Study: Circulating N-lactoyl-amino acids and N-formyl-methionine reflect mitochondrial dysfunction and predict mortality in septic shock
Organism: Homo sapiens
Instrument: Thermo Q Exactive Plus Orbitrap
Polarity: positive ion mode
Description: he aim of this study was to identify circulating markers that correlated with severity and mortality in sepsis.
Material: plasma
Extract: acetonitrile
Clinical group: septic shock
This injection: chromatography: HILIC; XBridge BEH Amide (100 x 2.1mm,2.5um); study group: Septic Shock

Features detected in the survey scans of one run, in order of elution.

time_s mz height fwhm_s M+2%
332 461.895 3.5e5 6 -
332 491.934 3.4e5 6 -
332 698.797 3.0e5 6 -
332 406.864 2.6e5 7 -
332 796.774 2.5e5 5 -
332 368.926 2.4e5 6 -
332 600.819 2.4e5 6 -
332 518.874 2.2e5 7 -
332 854.814 2.1e5 5 -
332 172.973 1.9e5 5 -
332 564.881 1.8e5 6 -
332 348.956 1.7e5 5 -
332 504.840 1.6e5 5 -
332 464.887 1.5e5 6 -
332 321.908 1.4e5 9 -
332 683.775 1.4e5 6 -
332 894.750 1.4e5 5 -
332 226.941 1.3e5 6 -
332 79.925 7.6e4 13 -
333 404.866 8.1e5 7 -
333 177.879 7.9e5 16 -
333 435.979 6.8e5 6 -
333 334.992 6.3e5 5 -
333 234.930 6.1e5 6 -
333 178.880 4.9e5 15 -
333 324.918 4.5e5 6 -
333 306.889 3.9e5 6 -
333 366.911 3.1e5 6 -
333 136.994 3.1e5 17 -
333 660.838 3.0e5 5 -
333 183.036 2.8e5 15 -
333 136.950 2.7e5 12 -
333 499.832 2.3e5 7 -
333 562.863 2.2e5 6 -
333 420.897 2.1e5 5 -
333 303.879 1.3e5 7 -
333 629.805 1.2e5 13 -
333 533.848 1.2e5 10 -
333 248.002 1.1e5 7 -
333 406.845 1.1e5 5 -
333 121.916 1.1e5 12 -
333 178.865 1.0e5 14 -
333 434.829 1.0e5 14 -
333 631.805 9.0e4 9 -
333 534.785 8.7e4 16 -
334 246.004 8.8e5 6 -
334 405.940 7.6e5 5 -
334 171.030 7.2e5 5 -
334 697.873 6.5e5 5 -
334 133.074 5.8e5 6 -
334 176.883 5.6e5 16 -
334 136.949 4.8e5 14 -
334 343.921 4.7e5 5 -
334 308.984 4.4e5 5 -
334 136.888 4.1e5 10 -
334 631.932 4.0e5 6 -
334 247.942 3.9e5 6 -
334 503.917 3.9e5 5 -
334 601.895 3.8e5 6 -
334 263.954 3.6e5 6 -
334 699.873 3.5e5 5 -
334 345.900 3.4e5 6 -
334 443.877 3.3e5 6 -
334 343.981 3.3e5 7 -
334 332.911 3.2e5 12 -
334 208.986 3.1e5 6 -
334 136.952 3.0e5 12 -
334 154.020 2.8e5 5 -
334 213.005 2.7e5 6 -
334 155.041 2.6e5 3 -
334 175.050 2.6e5 6 -
334 84.911 2.3e5 18 -
334 541.854 2.0e5 6 -
334 307.945 2.0e5 5 -
334 731.908 1.9e5 5 -
334 768.714 1.4e5 12 -
334 140.942 1.4e5 13 -
334 176.797 1.1e5 13 -
334 168.949 7.8e4 14 -
335 176.869 4.9e5 5 -
335 216.042 4.6e5 6 -
335 336.872 3.6e5 13 -
335 376.806 2.8e5 16 -
335 136.958 2.5e5 6 -
335 140.918 1.3e5 15 -
335 634.782 1.1e5 9 -
335 86.909 9.7e4 16 -
336 374.809 7.2e5 16 -
336 182.058 4.0e5 5 -
336 176.882 3.8e5 7 -
336 412.764 3.0e5 8 -
336 668.735 3.0e5 14 -
336 632.760 1.6e5 16 -
336 327.155 1.4e5 9 -
336 414.762 1.2e5 17 -
336 670.715 1.1e5 15 -
336 574.740 7.9e4 6 -
338 208.118 9.2e5 6 -
338 405.078 9.0e5 5 -
338 298.045 7.9e5 5 -
338 396.022 3.4e5 5 -
338 210.122 3.2e5 5 -
338 309.100 2.9e5 5 -
338 474.764 2.2e5 7 -
338 99.055 6.9e4 7 -
339 232.842 7.4e5 8 -
339 361.173 5.0e5 5 -
339 118.061 2.4e5 7 -
339 278.830 1.4e5 12 -
339 338.832 1.0e5 6 -
340 102.055 8.4e5 4 -
340 74.060 6.3e5 5 -
340 276.831 5.2e5 8 -
340 414.743 2.3e5 5 -
340 234.840 2.3e5 8 -
340 378.785 1.8e5 7 -
340 197.975 1.7e5 5 -
340 175.108 1.6e5 6 -
340 478.742 1.0e5 5 -
340 130.086 7.4e4 6 -
340 452.699 6.5e4 5 -
341 172.166 9.1e5 4 -
341 355.011 7.5e5 4 -
341 170.092 6.8e5 12 -
341 204.123 5.8e5 5 -
341 163.110 5.6e5 4 -
341 114.066 5.2e5 19 -
341 246.237 4.0e5 5 -
341 118.086 3.9e5 5 -
341 392.967 3.3e5 5 -
341 132.102 2.4e5 5 -
341 237.181 2.3e5 5 -
341 85.028 1.8e5 4 -
341 124.087 1.6e5 8 -
341 194.117 1.3e5 4 -
341 90.091 7.5e4 5 -
342 274.910 6.0e5 3 -
342 83.060 3.9e5 5 -
342 351.159 2.3e5 14 -
343 168.946 8.9e5 3 -
343 291.127 7.4e5 3 -
343 122.964 7.2e5 5 -
343 464.952 6.8e5 3 -
343 176.041 6.7e5 7 -
343 81.045 6.2e5 5 -
343 154.059 6.1e5 7 -
343 137.984 4.2e5 5 -
343 361.019 3.9e5 8 -
343 414.897 3.8e5 6 -
343 244.960 3.4e5 9 -
343 123.068 3.4e5 6 -
343 270.956 3.1e5 8 -
343 76.039 2.2e5 10 -
343 351.069 2.0e5 5 -
345 266.098 9.6e5 6 -
345 137.029 9.5e5 7 -
345 694.987 9.3e5 7 -
345 241.998 7.2e5 5 -
345 134.019 7.0e5 5 -
345 718.948 6.2e5 6 -
345 257.143 6.0e5 7 -
345 546.955 5.8e5 7 -
345 78.046 5.7e5 8 -
345 628.958 5.7e5 7 -
345 244.954 4.5e5 21 -
345 800.951 4.4e5 5 -
345 681.940 4.2e5 6 -
345 882.953 4.0e5 7 -
345 246.033 3.7e5 6 -
345 301.990 3.6e5 6 -
345 640.939 3.5e5 13 -
345 389.973 3.2e5 5 -
345 505.954 3.2e5 7 -
345 710.960 2.9e5 8 -
345 517.935 2.6e5 10 -
345 149.019 2.5e5 22 -
345 804.944 2.2e5 10 -
345 558.936 2.2e5 7 -
346 448.015 8.9e5 6 -
346 614.028 8.0e5 6 -
346 391.980 7.6e5 6 -
346 366.012 7.5e5 6 -
346 307.971 7.1e5 6 -
346 575.976 7.0e5 6 -
346 555.986 5.7e5 6 -
346 473.983 5.6e5 6 -
346 202.006 5.0e5 7 -
346 698.981 4.9e5 5 -
346 776.990 4.5e5 8 -
346 858.992 3.9e5 9 -
346 587.957 3.0e5 15 -
346 576.498 3.0e5 7 -
346 553.979 3.0e5 7 -
346 471.976 2.8e5 6 -
346 301.035 2.4e5 8 -
346 534.493 2.2e5 7 -
346 722.942 2.2e5 8 -
346 187.080 2.1e5 5 -
347 696.030 7.8e5 5 -
347 530.018 6.1e5 6 -
347 616.978 4.2e5 6 -
347 612.021 3.9e5 6 -
347 792.964 3.6e5 11 -
347 588.479 3.5e5 5 -
347 629.480 3.4e5 6 -
347 778.033 3.3e5 6 -
347 535.497 3.3e5 6 -
347 711.483 2.9e5 5 -
347 635.982 2.7e5 8 -
348 691.495 8.3e5 14 -
348 703.476 7.9e5 14 -
348 896.001 7.6e5 10 -
348 568.992 7.3e5 13 -
348 720.015 7.2e5 11 -
348 773.499 6.1e5 14 -
348 500.991 5.8e5 20 -
348 622.976 5.6e5 10 -
348 704.979 5.5e5 10 -
348 527.990 4.4e5 18 -
348 84.556 4.4e5 8 -
348 78.106 3.8e5 7 -
348 843.521 3.6e5 11 -
348 486.488 3.2e5 8 -
348 664.997 3.1e5 8 -
348 961.465 3.0e5 13 -
348 613.987 2.8e5 6 -
348 937.504 2.8e5 9 -
348 614.985 2.8e5 6 -
348 93.667 2.7e5 6 -
348 87.218 2.5e5 5 -
348 833.965 1.8e5 7 -
348 860.037 1.8e5 6 -
349 802.019 7.9e5 8 -
349 937.003 7.2e5 9 -
349 744.477 6.7e5 13 -
349 960.964 6.3e5 15 -
349 487.038 6.1e5 6 -
349 826.480 6.0e5 11 -
349 569.040 4.6e5 7 -
349 582.994 4.4e5 15 -
349 345.015 4.2e5 7 -
349 679.515 3.3e5 7 -
349 884.021 3.2e5 14 -
349 802.519 3.2e5 11 -
349 436.012 3.1e5 13 -
349 428.997 2.6e5 7 -
349 638.512 2.5e5 10 -
349 966.523 2.2e5 10 -
349 874.966 2.2e5 8 -
349 123.003 1.6e5 7 -
350 907.982 1.0e6 10 -
350 104.987 9.8e5 9 -
350 418.988 8.0e5 21 -
350 350.984 6.0e5 14 -
350 104.957 5.3e5 32 -
350 814.500 4.9e5 8 -
350 978.004 4.6e5 10 -
350 867.482 4.4e5 8 -
350 105.004 3.7e5 28 -
350 263.011 3.5e5 7 -
350 128.946 2.4e5 33 -
350 253.974 2.0e5 8 -
351 365.105 1.0e6 7 -
351 350.979 8.3e5 21 -
351 336.986 8.0e5 20 -
351 90.977 7.5e5 34 -
351 228.022 7.2e5 21 -
351 732.497 7.1e5 9 -
351 919.963 6.0e5 20 -
351 251.137 5.9e5 6 -
351 269.022 5.2e5 9 -
351 269.145 5.2e5 23 -
351 908.483 4.9e5 10 -
351 966.024 4.7e5 8 -
351 838.461 4.3e5 10 -
351 251.983 4.3e5 15 -
351 989.985 4.0e5 11 -
351 184.980 3.9e5 5 -
351 949.484 3.7e5 9 -
351 187.080 3.4e5 16 -
351 932.445 3.2e5 17 -
351 187.009 3.0e5 36 -
351 104.977 2.9e5 31 -
351 732.998 2.6e5 16 -
351 747.001 2.5e5 6 -
351 186.978 2.4e5 15 -
351 108.249 2.2e5 18 -
351 669.960 2.1e5 14 -
351 745.623 1.8e5 22 -
351 733.046 1.8e5 5 -
351 96.329 1.5e5 15 -
351 214.056 1.5e5 13 -
353 638.011 4.7e5 14 -
353 207.014 3.6e5 6 -
353 80.948 2.3e5 23 -
354 84.044 9.1e5 7 -
354 172.980 6.5e5 34 -
354 765.061 6.0e5 6 -
354 104.980 4.9e5 14 -
354 847.063 4.4e5 5 -
354 611.013 3.8e5 8 -
354 581.992 3.3e5 7 -
354 299.009 2.1e5 15 -
354 868.957 2.1e5 5 -
354 377.028 2.1e5 7 -
355 295.025 8.9e5 7 -
355 151.048 8.5e5 6 -
355 683.058 8.1e5 7 -
355 213.022 7.4e5 7 -
355 379.007 7.2e5 6 -
355 87.977 6.7e5 36 -
355 152.032 6.2e5 7 -
355 105.028 5.9e5 34 -
355 625.016 5.6e5 5 -
355 461.010 5.4e5 7 -
355 785.479 5.3e5 14 -
355 570.012 4.8e5 6 -
355 135.003 4.2e5 34 -
355 543.013 4.0e5 5 -
355 268.849 3.4e5 7 -
355 789.022 3.3e5 7 -
355 707.019 3.2e5 6 -
355 540.991 2.3e5 5 -
355 688.958 2.2e5 10 -
355 552.971 2.1e5 6 -
355 693.015 2.1e5 5 -
355 105.999 1.9e5 10 -
355 606.956 1.8e5 10 -
355 354.008 1.7e5 10 -
355 745.997 1.7e5 5 -
356 446.049 8.8e5 8 -
356 610.055 7.1e5 8 -
356 692.058 3.6e5 8 -
356 470.010 3.1e5 9 -
356 222.022 3.0e5 8 -
356 774.060 2.6e5 8 -
356 292.975 2.6e5 13 -
356 973.445 2.4e5 9 -
356 83.060 1.8e5 13 -
357 528.053 7.5e5 9 -
357 105.028 6.0e5 15 -
357 104.981 4.6e5 15 -
357 388.007 2.5e5 9 -
357 386.028 2.0e5 5 -
357 108.056 1.5e5 9 -
358 109.060 7.2e5 8 -
358 314.020 7.2e5 7 -
358 399.032 5.8e5 8 -
358 340.991 5.6e5 6 -
358 304.026 5.4e5 10 -
358 563.039 4.1e5 7 -
358 257.009 3.9e5 7 -
358 422.994 3.3e5 7 -
358 396.022 2.7e5 7 -
358 586.999 2.6e5 5 -
358 669.002 2.1e5 7 -
358 645.040 2.0e5 7 -
358 106.050 1.9e5 5 -
358 478.025 1.8e5 6 -
358 266.923 1.7e5 15 -
358 105.042 1.6e5 20 -
358 118.086 1.4e5 10 -
360 128.948 7.0e5 20 -
360 481.035 4.5e5 8 -
360 232.017 3.7e5 5 -
360 281.009 2.6e5 7 -
360 308.990 2.0e5 14 -
360 504.997 1.8e5 5 -
360 283.047 1.8e5 10 -
360 149.023 1.7e5 18 -
360 186.959 1.3e5 12 -
361 280.092 8.7e5 6 -
361 155.043 6.8e5 8 -
361 341.031 6.0e5 8 -
361 133.061 4.9e5 8 -
361 362.094 3.8e5 5 -
361 128.960 3.4e5 33 -
361 587.039 2.4e5 7 -
361 296.066 2.2e5 5 -
361 74.060 1.6e5 8 -
361 534.410 1.5e5 12 -
362 168.099 9.0e5 6 -
362 250.102 5.5e5 6 -
362 259.027 5.5e5 8 -
362 105.000 3.3e5 31 -
362 423.033 2.6e5 7 -
362 178.009 2.6e5 20 -
362 109.026 2.2e5 5 -
363 239.064 9.9e5 5 -
363 239.014 9.9e5 6 -
363 104.999 5.9e5 11 -
363 321.016 5.2e5 5 -
363 365.031 4.4e5 5 -
363 278.944 2.9e5 33 -
363 803.878 2.8e5 13 -
363 128.962 2.2e5 14 -
363 403.020 1.9e5 6 -
363 442.950 1.7e5 33 -
363 252.953 1.4e5 12 -
364 885.881 2.3e5 13 -
